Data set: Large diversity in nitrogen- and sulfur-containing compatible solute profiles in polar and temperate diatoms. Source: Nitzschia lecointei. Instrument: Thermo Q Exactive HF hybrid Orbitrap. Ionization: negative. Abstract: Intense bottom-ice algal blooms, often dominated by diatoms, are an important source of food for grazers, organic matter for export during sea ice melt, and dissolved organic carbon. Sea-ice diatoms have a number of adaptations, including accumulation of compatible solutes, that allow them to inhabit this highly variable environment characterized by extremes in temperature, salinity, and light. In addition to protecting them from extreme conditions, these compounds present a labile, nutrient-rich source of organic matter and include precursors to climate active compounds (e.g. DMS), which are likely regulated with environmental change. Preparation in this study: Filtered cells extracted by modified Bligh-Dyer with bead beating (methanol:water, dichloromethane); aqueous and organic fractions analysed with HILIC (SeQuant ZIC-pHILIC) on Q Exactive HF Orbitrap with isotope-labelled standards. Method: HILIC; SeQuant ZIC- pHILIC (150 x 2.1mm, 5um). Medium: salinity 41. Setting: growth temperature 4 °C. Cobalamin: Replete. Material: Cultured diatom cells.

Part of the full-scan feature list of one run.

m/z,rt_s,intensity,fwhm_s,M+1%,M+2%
171.012,1101,1.1e5,17,-,-
107.037,1102,1.7e5,8,-,-
112.998,1102,1.1e5,8,-,-
60.957,1104,3.3e5,14,-,-
115.003,1104,1.0e5,22,-,-
270.727,1104,8.0e4,8,-,-
166.054,1105,1.3e5,8,-,-
112.039,1105,1.0e5,6,-,-
129.055,1105,8.3e4,6,-,-
157.123,1106,2.1e5,67,-,-
100.039,1106,1.2e5,22,-,-
61.027,1107,2.9e5,13,-,-
128.034,1107,1.7e5,7,-,-
214.080,1108,2.0e5,56,-,-
156.077,1108,1.7e5,33,-,-
188.939,1108,1.1e5,5,-,-
61.017,1108,3.0e5,25,-,-
60.967,1108,2.4e5,9,-,-
227.539,1108,2.1e5,19,-,-
73.028,1108,1.8e5,13,-,-
60.967,1109,1.7e5,7,-,-
133.051,1111,7.2e5,8,-,-
90.009,1111,6.6e5,9,-,-
159.067,1111,5.9e5,8,-,-
144.056,1111,5.3e5,8,-,-
160.051,1111,4.8e5,11,-,-
202.073,1111,3.8e5,11,-,-
173.046,1111,3.8e5,8,-,-
198.078,1111,3.7e5,5,-,-
119.024,1111,3.7e5,8,-,-
116.024,1111,3.7e5,12,-,-
216.089,1111,3.4e5,9,-,-
166.061,1111,3.4e5,8,-,-
146.035,1111,3.3e5,11,-,-
133.040,1111,3.2e5,7,-,-
89.013,1111,3.1e5,5,-,-
210.078,1111,2.5e5,5,-,-
201.078,1111,2.5e5,12,-,-
228.089,1111,2.2e5,9,-,-
205.073,1111,2.2e5,6,-,-
